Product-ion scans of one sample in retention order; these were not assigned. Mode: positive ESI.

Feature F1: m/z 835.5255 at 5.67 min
133.0915:100 144.0826:59 166.0964:46 175.1028:10 177.1194:79 180.1085:15 188.1099:25 210.1234:12 221.1472:24 232.1392:12

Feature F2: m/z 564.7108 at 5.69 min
102.0744:52 111.0800:5 124.0880:35 131.0777:5 133.0944:100 134.0972:6 146.1022:19 155.1080:15 177.1224:43 221.1505:6

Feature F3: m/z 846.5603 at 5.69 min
102.0737:26 124.0875:28 131.0775:8 133.0938:100 146.1018:23 155.1076:25 175.1062:9 177.1225:68 199.1363:8 221.1505:16

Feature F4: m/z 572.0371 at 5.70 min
102.0737:42 124.0879:28 133.0939:100 144.0845:27 146.1017:19 155.1073:12 166.0990:14 177.1221:58 221.1498:15 437.2596:9

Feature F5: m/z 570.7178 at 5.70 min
102.0739:38 124.0875:35 133.0937:100 144.0851:26 146.1016:20 155.1068:12 166.0988:13 177.1220:61 221.1495:13 393.2313:9

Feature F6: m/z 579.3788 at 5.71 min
102.0728:43 111.0780:4 117.0961:4 124.0865:32 131.0754:5 133.0925:100 134.0948:5 146.1000:19 155.1057:14 177.1201:38

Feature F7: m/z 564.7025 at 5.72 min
102.0726:53 111.0784:4 117.0963:5 124.0860:30 133.0919:100 134.0943:7 146.0996:17 155.1054:19 177.1199:38 221.1463:6

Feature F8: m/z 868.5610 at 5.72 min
102.0723:21 124.0860:24 133.0920:100 146.1001:18 155.1060:20 168.1136:7 175.1034:11 177.1198:59 199.1335:9 221.1477:17

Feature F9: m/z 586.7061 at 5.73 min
102.0724:41 124.0862:30 133.0920:100 144.0827:28 146.1002:24 155.1052:15 166.0970:19 168.1136:8 177.1198:66 221.1480:13

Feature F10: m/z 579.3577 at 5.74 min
102.0691:53 111.0739:6 124.0819:33 131.0711:6 133.0873:100 134.0904:6 146.0948:16 155.0999:16 177.1137:40 221.1389:5

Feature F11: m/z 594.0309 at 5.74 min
102.0692:45 124.0819:33 133.0875:100 134.0901:6 146.0951:20 155.1004:16 177.1138:45 221.1399:6 300.1845:6 470.2694:8

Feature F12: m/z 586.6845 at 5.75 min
102.0690:35 124.0821:30 133.0867:100 144.0771:23 146.0945:24 155.1002:11 166.0907:14 168.1073:11 177.1133:65 221.1394:16

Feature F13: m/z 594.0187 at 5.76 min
102.0666:54 111.0712:6 124.0789:35 133.0841:100 134.0868:7 146.0912:21 155.0961:18 177.1091:47 345.1756:9 470.2574:12

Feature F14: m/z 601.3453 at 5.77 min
102.0658:30 124.0781:28 133.0837:100 144.0745:28 146.0905:22 155.0957:13 166.0868:20 168.1028:9 177.1089:65 221.1331:12

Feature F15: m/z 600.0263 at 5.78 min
102.0661:34 124.0784:37 133.0837:100 144.0746:35 146.0900:22 155.0957:14 166.0863:17 168.1028:12 177.1089:64 221.1346:21

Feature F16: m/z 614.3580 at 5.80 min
102.0641:36 124.0767:28 133.0815:100 144.0721:32 146.0880:19 155.0939:11 166.0834:18 177.1058:67 188.0961:8 221.1299:20

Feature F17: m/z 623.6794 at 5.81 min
102.0624:47 124.0738:38 131.0625:6 133.0790:100 134.0811:7 146.0855:17 155.0895:16 168.0966:5 177.1022:40 221.1252:6

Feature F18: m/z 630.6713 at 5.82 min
102.0622:32 124.0739:28 133.0786:100 144.0688:35 146.0855:19 155.0898:12 166.0800:21 177.1022:63 188.0920:12 221.1254:19

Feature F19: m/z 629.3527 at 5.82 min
102.0621:26 124.0736:24 133.0786:100 144.0688:28 146.0856:19 155.0903:14 166.0800:18 177.1021:60 221.1256:14 377.1487:8

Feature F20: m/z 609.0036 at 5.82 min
102.0624:50 124.0740:33 133.0781:100 144.0682:13 146.0854:20 155.0900:23 168.0966:12 177.1025:47 180.0914:90 303.1535:38

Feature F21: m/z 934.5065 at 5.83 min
102.0615:21 124.0733:16 133.0783:100 144.0679:12 146.0851:18 155.0898:15 166.0802:12 175.0860:15 177.1014:72 221.1255:28

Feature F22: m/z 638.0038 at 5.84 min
102.0602:44 124.0710:35 133.0759:100 134.0781:7 146.0820:21 155.0870:21 168.0936:6 175.0825:6 177.0984:49 221.1206:8

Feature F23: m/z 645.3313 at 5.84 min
102.0599:29 124.0706:25 133.0758:100 144.0652:33 146.0824:21 155.0871:13 166.0770:19 177.0982:60 188.0879:10 221.1202:15

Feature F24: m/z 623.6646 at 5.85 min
102.0598:54 124.0713:40 133.0756:100 144.0654:9 146.0827:21 155.0865:22 166.0763:13 177.0986:48 221.1204:11 621.9810:8

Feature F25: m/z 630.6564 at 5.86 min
102.0602:31 124.0713:34 133.0756:100 144.0665:38 146.0817:22 155.0855:16 166.0766:28 177.0980:54 180.0871:19 221.1199:15

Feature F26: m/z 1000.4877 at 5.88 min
133.0746:31 144.0645:12 166.0757:12 177.0961:21 188.0876:10 210.0979:7 221.1202:7 997.9949:8 998.5046:9 1000.4926:100

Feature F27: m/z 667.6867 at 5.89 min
102.0604:45 124.0713:30 133.0762:100 144.0655:14 146.0824:19 155.0877:17 166.0765:11 168.0934:7 177.0987:50 221.1209:13

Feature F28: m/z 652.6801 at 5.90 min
102.0601:43 124.0709:39 133.0759:100 144.0659:11 146.0824:24 155.0865:20 166.0768:9 177.0984:50 188.0889:8 221.1190:9

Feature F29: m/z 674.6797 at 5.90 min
102.0600:30 124.0717:23 133.0761:100 144.0659:35 146.0822:24 155.0867:14 166.0770:23 177.0986:70 188.0883:13 221.1210:19

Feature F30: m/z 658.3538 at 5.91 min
102.0606:23 124.0717:34 133.0755:100 144.0660:41 146.0828:23 177.0982:58 180.0883:22 377.1432:36 466.1989:26 502.2163:47

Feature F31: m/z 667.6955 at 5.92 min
102.0615:45 124.0730:29 133.0771:100 144.0679:19 146.0839:33 155.0882:21 166.0779:12 175.0847:8 177.1005:48 221.1250:13

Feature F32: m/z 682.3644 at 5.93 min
102.0612:39 124.0719:35 133.0773:100 134.0809:8 144.0676:14 146.0831:23 155.0886:19 166.0780:10 177.1005:52 221.1239:10

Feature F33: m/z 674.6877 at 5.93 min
102.0619:39 124.0720:27 133.0773:100 144.0667:40 155.0879:21 166.0789:21 177.0999:76 180.0898:20 221.1232:21 303.1486:36

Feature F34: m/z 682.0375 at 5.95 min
102.0619:31 124.0733:28 133.0775:100 144.0680:15 146.0856:27 155.0883:15 166.0785:18 177.1010:58 180.0900:15 221.1226:12

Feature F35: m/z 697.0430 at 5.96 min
102.0612:35 124.0731:28 133.0777:100 144.0683:11 146.0845:19 155.0892:22 166.0792:12 168.0947:11 177.1013:51 221.1248:11

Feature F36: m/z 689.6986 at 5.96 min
102.0618:30 124.0726:23 133.0777:100 144.0686:44 146.0839:17 155.0880:23 166.0796:26 177.0994:69 180.0912:19 221.1223:18

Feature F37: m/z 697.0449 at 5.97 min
102.0617:45 124.0732:47 133.0773:100 144.0681:20 146.0844:27 155.0878:26 166.0782:21 168.0942:16 177.1001:69 188.0906:16

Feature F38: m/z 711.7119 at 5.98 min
102.0621:34 124.0721:34 133.0773:100 144.0665:19 146.0836:24 155.0889:19 166.0784:22 177.1004:66 188.0917:10 221.1232:15

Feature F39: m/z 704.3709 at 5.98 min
102.0617:33 124.0719:25 133.0772:100 144.0673:36 146.0862:22 166.0786:52 168.0912:22 177.1006:77 188.0896:22 221.1226:38

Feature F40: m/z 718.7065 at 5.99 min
102.0612:32 124.0736:28 133.0774:100 144.0675:49 146.0851:17 155.0887:17 166.0775:32 177.1008:75 180.0911:24 221.1265:24

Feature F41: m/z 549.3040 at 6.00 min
133.0764:10 177.0995:7 299.1552:57 300.1627:100 301.1673:36 424.2298:24 425.2375:26 426.2445:20 427.2495:6 549.3076:43

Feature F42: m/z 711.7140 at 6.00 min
102.0596:28 124.0714:45 133.0765:100 144.0673:31 146.0843:33 155.0872:22 166.0781:18 177.0994:75 180.0877:56 585.2670:31

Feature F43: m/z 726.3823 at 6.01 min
102.0609:29 117.0840:14 124.0721:33 133.0764:100 144.0649:17 146.0834:24 155.0881:17 166.0783:23 168.0910:15 177.0996:59

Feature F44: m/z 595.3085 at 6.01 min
301.1342:23 343.1429:18 344.1484:39 345.1567:74 468.2167:47 469.2201:20 470.2316:100 471.2338:36 593.2925:56 595.3071:68

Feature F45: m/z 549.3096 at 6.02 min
227.1385:2 299.1569:69 300.1653:100 301.1677:33 302.1706:4 424.2316:20 425.2395:28 426.2445:12 427.2480:3 549.3107:37

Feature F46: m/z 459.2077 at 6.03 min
251.1259:31 321.1603:36 335.1736:31 337.1608:33 339.1724:80 353.1882:30 363.1688:49 381.1813:100 382.1827:39 399.1894:59

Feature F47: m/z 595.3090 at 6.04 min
180.0899:24 301.1339:30 344.1489:40 345.1579:77 468.2172:59 469.2217:21 470.2332:100 471.2374:24 593.2940:68 595.3087:69

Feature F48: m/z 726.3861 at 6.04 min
102.0596:21 124.0725:21 133.0770:76 144.0689:41 166.0759:24 168.0889:30 175.0840:23 177.0990:100 180.0888:55 188.0910:45

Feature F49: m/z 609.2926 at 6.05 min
124.0690:9 164.0610:5 180.0912:100 181.0933:11 182.0701:8 287.1203:6 303.1521:42 304.1545:8 317.1302:6 484.2154:15

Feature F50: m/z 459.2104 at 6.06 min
168.0901:57 180.0879:61 183.1027:58 199.0966:82 237.1099:63 338.1635:60 339.1745:83 363.1712:75 381.1832:100 399.1876:74

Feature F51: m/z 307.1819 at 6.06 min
121.0807:10 122.0889:86 126.0837:14 136.0672:15 164.0610:20 164.0966:17 180.0905:40 182.1054:100 183.1081:22 247.1656:15

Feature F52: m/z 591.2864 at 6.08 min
297.1060:13 299.1223:47 300.1241:7 464.1920:25 465.1949:10 466.2085:100 467.2108:30 468.2149:9 589.2714:7 591.2863:23

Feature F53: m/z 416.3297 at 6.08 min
126.1218:6 147.1071:5 159.1081:4 161.1227:5 173.1250:5 255.1964:12 256.1987:4 398.3209:21 399.3237:8 416.3301:100

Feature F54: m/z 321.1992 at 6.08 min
108.0766:7 126.0822:7 136.1041:92 137.1076:10 178.1108:11 179.0953:7 196.1221:100 197.1263:14 261.1826:15 262.1867:8

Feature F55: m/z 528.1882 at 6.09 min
115.0680:22 133.0792:45 166.0775:100 180.0903:37 238.0377:23 343.0903:60 403.1087:44 468.1700:39 469.1749:21 528.1866:39

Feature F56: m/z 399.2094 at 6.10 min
107.0444:29 108.0762:25 126.0846:4 150.0838:20 168.0940:100 169.0969:9 233.1530:5 274.1305:14 275.1608:11 293.1717:11

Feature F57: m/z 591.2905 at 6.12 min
180.0921:10 299.1249:55 300.1269:9 345.1628:11 464.1970:12 466.2110:100 467.2130:31 468.2210:10 470.2408:17 591.2864:34

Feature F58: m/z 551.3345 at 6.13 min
299.1619:27 300.1691:55 301.1766:78 302.1805:14 424.2400:7 425.2460:10 426.2562:100 427.2588:29 549.3195:13 551.3342:53

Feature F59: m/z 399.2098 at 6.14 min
107.0442:24 108.0754:21 150.0836:24 166.0783:10 168.0942:100 169.0962:7 272.1157:6 274.1307:17 275.1609:14 293.1715:7

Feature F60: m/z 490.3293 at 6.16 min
161.1244:22 255.1981:22 273.2079:58 383.2760:32 412.3004:37 413.3032:12 430.3110:100 431.3138:32 472.3189:17 490.3288:46

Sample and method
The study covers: Homo sapiens, Rattus norvegicus
Instrument: maXis
Preparation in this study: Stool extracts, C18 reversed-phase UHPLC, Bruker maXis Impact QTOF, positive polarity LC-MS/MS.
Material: stool
Method: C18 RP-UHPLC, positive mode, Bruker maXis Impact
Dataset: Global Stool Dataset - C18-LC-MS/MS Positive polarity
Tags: Stool
